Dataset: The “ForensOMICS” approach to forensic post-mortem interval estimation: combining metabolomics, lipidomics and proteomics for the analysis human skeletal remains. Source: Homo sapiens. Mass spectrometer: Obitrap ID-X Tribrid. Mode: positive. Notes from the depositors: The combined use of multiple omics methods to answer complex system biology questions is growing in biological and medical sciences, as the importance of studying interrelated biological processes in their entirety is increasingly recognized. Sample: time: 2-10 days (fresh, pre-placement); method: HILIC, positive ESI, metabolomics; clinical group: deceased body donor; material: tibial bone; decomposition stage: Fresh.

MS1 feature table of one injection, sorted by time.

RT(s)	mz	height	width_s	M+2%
140	185.1277	6.4e4	9	-
140	207.0732	6.3e4	3	-
140	327.3803	6.3e4	9	-
140	419.3146	6.2e4	19	-
140	729.5890	6.2e4	4	-
140	256.1281	5.8e4	5	-
141	535.3982	3.5e5	38	-
141	227.1381	2.9e5	5	-
141	998.6744	2.7e5	7	-
141	219.1734	2.4e5	3	-
141	948.7155	2.0e5	6	-
141	285.1297	1.9e5	3	-
141	603.0808	1.1e5	3	-
141	341.1561	1.0e5	4	-
141	553.0509	8.7e4	5	-
141	490.3207	8.1e4	5	-
141	861.6672	8.0e4	18	-
141	567.7267	6.8e4	5	-
141	174.0753	6.7e4	5	-
141	366.2243	6.5e4	2	-
141	183.1120	5.6e4	3	-
143	999.1765	1.5e5	6	-
143	273.1799	9.8e4	5	-
143	295.1619	8.7e4	3	-
143	501.0137	8.2e4	4	-
143	514.0087	7.4e4	4	-
143	597.0770	7.3e4	3	-
143	582.0350	5.7e4	16	-
144	213.1225	1.1e5	11	-
144	582.7355	6.6e4	4	-
144	568.0605	6.4e4	5	-
144	696.8163	6.4e4	4	-
144	273.1433	5.7e4	3	-
145	173.4596	2.6e5	5	-
145	725.8332	1.2e5	4	-
145	282.0735	1.2e5	4	-
145	312.1219	5.9e4	2	-
145	558.8866	9.5e4	6	-
145	215.9775	8.0e4	3	-
146	250.1428	9.6e4	3	-
146	493.6488	8.9e4	14	-
146	567.3597	7.7e4	14	-
146	244.1646	6.6e4	5	-
146	753.8462	3.5e5	5	-
146	569.8928	1.5e5	4	-
146	570.1440	1.5e5	6	-
146	559.1377	1.0e5	5	-
146	552.3502	9.8e4	11	-
146	231.0966	9.2e4	4	-
146	229.1538	7.8e4	5	-
146	320.2936	7.5e4	5	-
146	656.5287	6.9e4	12	-
146	594.9445	6.3e4	21	-
147	729.8277	2.9e5	5	-
147	581.1505	1.9e5	4	-
147	768.5220	1.7e5	5	-
147	225.1226	1.5e5	4	-
147	172.0961	1.5e5	6	-
147	580.8998	1.3e5	3	-
147	522.9993	1.1e5	10	-
147	538.0091	8.0e4	8	-
147	721.5044	7.9e4	12	-
147	552.1298	7.1e4	5	-
147	467.2998	7.0e4	6	-
147	581.7009	7.0e4	10	-
147	753.9708	6.5e4	8	-
147	370.1967	6.2e4	5	-
147	433.2826	5.9e4	10	-
148	592.1573	1.2e5	4	-
148	170.1169	1.0e5	6	-
148	744.5025	1.6e5	4	-
148	340.1957	1.4e5	5	-
148	783.1972	1.1e5	4	-
148	602.9130	6.6e4	4	-
148	479.3081	5.6e4	7	-
149	271.1278	1.0e5	5	-
149	759.1780	9.0e4	5	-
149	552.6844	8.4e4	9	-
149	574.1428	7.3e4	3	-
149	616.9574	7.2e4	14	-
149	797.8726	6.4e4	4	-
149	209.1375	1.7e5	7	-
149	591.9065	1.0e5	4	-
149	563.1362	7.6e4	5	-
149	613.9192	7.4e4	5	-
149	603.1634	7.3e4	5	-
149	404.2169	6.1e4	6	-
149	573.8920	5.9e4	5	-
149	585.1491	5.6e4	3	-
150	614.1697	6.2e4	4	-
151	333.2523	1.0e5	4	-
151	328.1953	2.3e5	4	-
151	631.4117	5.8e4	6	-
152	372.2222	3.4e5	4	-
153	416.2481	3.0e5	4	-
153	377.1777	1.0e5	3	-
153	281.1463	6.6e4	4	-
153	708.5090	6.3e4	17	-
153	421.2039	5.9e4	3	-
153	182.0916	5.6e4	9	-
153	460.2740	2.5e5	3	-
153	173.4595	2.0e5	3	-
153	259.1641	8.2e4	5	-
153	164.0698	8.0e4	6	-
153	653.4245	7.8e4	5	-
153	457.3009	6.5e4	5	-
153	668.9813	5.7e4	10	-
153	238.1639	5.7e4	2	-
154	504.3000	1.7e5	4	-
154	548.3259	9.6e4	3	-
154	675.4375	1.1e5	6	-
154	182.0296	7.7e4	11	-
155	356.1807	2.6e5	4	-
155	719.4641	2.4e5	3	-
155	741.4758	2.0e5	4	-
155	697.4498	1.7e5	5	-
155	370.2329	1.1e5	3	-
155	298.2002	1.0e5	3	-
155	253.1635	9.1e4	5	-
155	773.6155	6.8e4	5	-
155	524.4504	6.6e4	13	-
155	351.1900	6.6e4	2	-
155	729.5891	6.3e4	6	-
155	304.2987	1.9e5	8	-
155	438.2968	1.8e5	2	-
155	443.2851	1.4e5	3	-
155	763.9916	1.3e5	3	-
156	197.0914	3.2e5	4	-
156	342.1651	3.0e5	4	-
156	257.1486	2.8e5	3	-
156	501.0138	2.4e5	3	-
156	245.1486	2.3e5	3	-
156	137.0703	2.3e5	8	-
156	441.2697	1.7e5	3	-
156	269.1486	1.6e5	3	-
156	503.0116	1.5e5	3	-
156	393.2395	1.3e5	2	-
156	474.2895	1.3e5	8	-
156	311.2206	1.3e5	5	-
156	441.2332	1.2e5	3	-
156	371.1596	1.2e5	2	-
156	367.2098	1.1e5	7	-
156	373.2076	9.9e4	3	-
156	267.1315	9.6e4	5	-
156	368.2167	9.3e4	3	-
156	353.2312	9.2e4	3	-
156	390.2846	8.5e4	3	-
157	312.1907	3.5e5	3	-
157	211.1070	3.3e5	5	-
157	351.2157	3.2e5	3	29
157	350.2681	3.1e5	3	-
157	356.2172	3.0e5	3	-
157	385.2076	2.9e5	3	-
157	225.1226	2.8e5	3	-
157	312.1543	2.7e5	3	-
157	268.1282	2.7e5	3	-
157	317.2099	2.7e5	2	-
157	429.2698	2.7e5	2	-
157	341.1810	2.6e5	3	-
157	282.1438	2.6e5	4	-
157	335.2206	2.5e5	3	-
157	116.0701	2.5e5	3	-
157	500.3065	2.4e5	3	-
157	452.2496	2.3e5	3	-
157	355.1966	2.3e5	3	-
157	232.0266	2.2e5	2	-
157	404.2633	2.2e5	4	-
157	410.2659	2.1e5	3	-
157	123.0436	2.1e5	2	-
157	333.2049	2.1e5	4	-
157	329.2172	2.0e5	3	-
157	293.1597	2.0e5	3	-
157	125.0704	2.0e5	3	-
157	426.2339	1.8e5	2	-
157	293.2101	1.7e5	4	-
157	354.2014	1.7e5	3	-
157	369.2126	1.7e5	3	-
157	427.2540	1.7e5	2	-
157	369.2260	1.7e5	3	-
157	367.1968	1.7e5	5	-
157	128.0701	1.6e5	3	-
157	359.1916	1.6e5	3	-
157	353.1809	1.5e5	3	-
157	402.2329	1.5e5	3	-
157	399.2229	1.5e5	5	-
157	328.1166	1.5e5	3	-
157	342.2013	1.5e5	4	-
157	324.1543	1.5e5	3	-
157	430.2639	1.5e5	4	-
157	270.1802	1.5e5	3	-
157	397.2070	1.5e5	4	-
157	328.1855	1.4e5	4	-
157	140.0701	1.4e5	4	-
157	296.1593	1.4e5	3	-
157	271.1278	1.4e5	6	-
157	355.2330	1.4e5	3	-
157	352.1845	1.3e5	3	-
157	328.2217	1.3e5	2	-
157	363.1638	1.3e5	5	-
157	518.3155	1.3e5	5	-
157	436.2811	1.3e5	2	-
157	229.1175	1.3e5	5	-
157	156.1013	1.3e5	4	-
157	120.0803	1.3e5	4	-
157	189.1226	1.3e5	5	-
157	112.0752	1.3e5	4	-
157	386.2381	1.3e5	5	-
157	244.1646	1.3e5	2	-
157	299.1991	1.3e5	2	-
157	379.1971	1.2e5	2	-
157	297.1540	1.2e5	7	-
157	272.1595	1.2e5	2	-
157	223.1069	1.2e5	3	-
157	340.1858	1.2e5	5	-
157	364.1849	1.2e5	5	-
157	169.0965	1.2e5	5	-
157	358.2072	1.2e5	3	-
157	526.3220	1.1e5	2	-
157	728.5859	1.1e5	29	-
157	474.2329	1.1e5	3	-
157	397.2439	1.1e5	3	-
157	114.0545	1.1e5	3	-
157	244.1283	1.0e5	3	-
157	468.2799	1.0e5	2	-
157	195.1119	9.9e4	12	-
157	413.2381	9.9e4	4	-
157	245.1123	9.9e4	4	-
157	173.0914	9.7e4	2	-
157	168.1013	9.6e4	2	-
157	383.1916	9.5e4	3	-
157	209.1277	9.5e4	6	-
157	405.2117	9.5e4	3	-
157	314.2063	9.4e4	5	-
157	182.0806	9.1e4	3	-
157	807.5155	8.9e4	2	-
157	333.1526	8.9e4	7	-
157	326.1697	8.8e4	4	-
157	308.1589	8.8e4	5	-
157	362.2529	8.4e4	3	-
157	326.2062	8.4e4	2	-
157	562.3414	8.4e4	5	-
157	181.0964	8.3e4	6	-
157	314.1698	8.2e4	3	-
157	184.0961	8.0e4	3	-
157	230.1378	8.0e4	3	-
157	173.1278	7.9e4	3	-
157	186.2209	7.8e4	5	-
157	307.1278	7.8e4	3	-
157	430.3880	7.4e4	2	-
157	407.1894	7.0e4	5	-
157	315.1932	5.8e4	3	-
157	400.3414	2.9e5	3	-
157	152.0700	2.4e5	5	-
157	146.9798	2.3e5	7	-
157	298.1750	2.1e5	7	-
157	402.3568	2.1e5	3	-
157	227.1019	2.0e5	3	-
157	241.1174	2.0e5	5	-
157	278.1472	2.0e5	3	-
157	383.2284	1.9e5	5	-
157	167.0809	1.7e5	4	-
157	253.1538	1.6e5	3	-
157	230.1491	1.6e5	3	-
157	172.0961	1.6e5	6	-
157	240.1335	1.4e5	4	-
157	266.1474	1.4e5	3	-
157	409.2193	1.4e5	4	-
157	149.0703	1.3e5	3	-
157	142.0857	1.2e5	4	-
157	242.1127	1.2e5	3	-
157	171.1122	1.1e5	8	-
157	370.2945	1.1e5	7	-
157	215.1019	1.1e5	6	-
157	279.1321	1.1e5	3	-
157	272.1232	9.4e4	2	-
157	181.1329	9.4e4	5	-
157	427.2176	9.2e4	2	-
157	310.1750	8.7e4	5	-
157	121.9656	8.3e4	22	-
157	151.0861	8.2e4	5	-
157	124.0752	8.2e4	9	-
157	351.1650	7.8e4	4	-
157	440.2491	7.7e4	5	-
157	209.0912	7.0e4	5	-
157	238.1177	6.3e4	10	-
157	411.2225	6.1e4	4	-
157	103.9551	6.1e4	6	-
158	328.2319	3.5e5	3	-
158	372.2588	2.8e5	2	-
158	409.1829	2.4e5	3	-
158	365.1564	2.3e5	3	-
158	333.2524	2.3e5	3	-
158	357.3467	2.2e5	3	-
158	111.0548	2.2e5	5	-
158	453.2088	2.1e5	4	-
158	256.1282	2.0e5	6	-
158	315.2017	1.9e5	3	-
158	416.2845	1.9e5	3	-
158	243.1330	1.8e5	8	-
158	459.2793	1.7e5	3	-
158	460.3109	1.6e5	3	-
158	177.1016	1.4e5	2	-
158	271.2370	1.3e5	3	-
158	185.1278	1.1e5	6	-
158	187.1434	1.0e5	2	-
158	172.2054	9.6e4	3	-
158	365.1808	9.3e4	4	-
158	254.1489	7.5e4	5	-
158	596.1411	3.4e5	2	-
158	525.2863	3.4e5	2	-
158	214.2157	2.8e5	3	-
158	308.1206	2.5e5	3	-
158	141.0653	2.3e5	3	-
158	401.2383	2.1e5	4	-
158	294.1050	2.0e5	5	-
158	497.2350	1.7e5	3	-
158	569.3122	1.5e5	3	-
158	254.1126	1.4e5	5	-
158	583.1464	1.4e5	3	-
158	392.2902	1.3e5	2	-
158	541.2612	1.3e5	4	-
158	329.3149	1.2e5	2	-
158	341.2172	1.2e5	4	-
158	553.1176	1.2e5	2	-
158	155.0809	1.2e5	3	-
158	400.2541	1.1e5	5	-
158	284.1231	1.0e5	5	-
158	280.1644	9.9e4	3	-
158	456.2441	9.6e4	5	-
158	323.1691	9.3e4	7	-
158	259.1279	9.3e4	3	-
158	196.1073	8.5e4	7	-
158	198.1230	7.2e4	5	-
159	408.1679	3.6e5	4	-
159	108.0551	1.8e5	3	-
159	129.1017	1.8e5	8	-
159	410.1659	1.7e5	4	-
159	139.0860	1.7e5	8	-
159	471.7941	1.5e5	2	-
159	157.1693	1.3e5	3	-
159	157.0966	1.0e5	5	-
159	366.1623	1.0e5	3	-
159	308.2207	9.5e4	5	-
159	339.1653	9.1e4	6	-
159	423.2214	8.5e4	5	-
159	174.1118	8.3e4	6	-
159	127.0577	5.6e4	7	-
159	379.2480	3.4e5	3	-
159	115.0861	2.2e5	4	-
159	370.7348	1.7e5	5	-
159	233.0777	1.1e5	3	-
159	212.1272	9.1e4	6	-
159	337.1843	7.9e4	6	-
160	290.2678	2.7e5	3	-
160	146.0594	2.4e5	3	-
160	166.0856	2.0e5	6	-
160	141.1016	1.6e5	4	-
160	296.1028	1.2e5	4	-
161	828.5131	3.1e5	3	-
161	392.7479	2.6e5	5	-
161	316.1854	2.0e5	5	-
161	301.1858	1.1e5	4	-
161	294.1428	6.5e4	13	-
161	186.0754	2.6e5	5	-
161	143.0809	2.1e5	4	-
161	311.1680	2.0e5	3	-
161	274.2729	2.0e5	4	-
161	301.2837	1.8e5	3	-
161	229.1538	1.4e5	8	-
161	414.7606	1.3e5	4	-
161	280.2260	1.1e5	2	-
161	328.1490	1.1e5	10	-
161	226.1178	1.0e5	5	-
161	186.1481	9.7e4	3	-
161	498.2909	6.2e4	4	-
161	534.3860	5.6e4	10	-
162	132.1013	3.3e5	4	-
162	242.1490	3.2e5	4	-
162	872.5386	2.7e5	4	-
162	145.0965	2.4e5	35	-
162	916.5650	2.2e5	4	-
162	183.1120	1.7e5	9	-
162	265.1150	1.5e5	4	-
162	298.1386	1.5e5	12	-
162	436.7737	1.3e5	4	-
162	191.0807	1.3e5	3	-
162	521.2550	1.2e5	3	-
162	565.2808	1.2e5	3	-
162	175.1070	1.1e5	4	-
162	483.8765	1.1e5	14	-
162	482.4036	1.1e5	22	-
162	609.3070	1.0e5	3	-
162	287.2066	9.0e4	4	-
162	302.1335	7.8e4	2	-
162	231.0966	7.7e4	3	-
162	583.4077	7.7e4	6	-
162	680.4761	7.6e4	14	-
162	651.1187	7.4e4	6	-
162	640.4015	7.1e4	6	-
162	817.6410	6.9e4	27	-
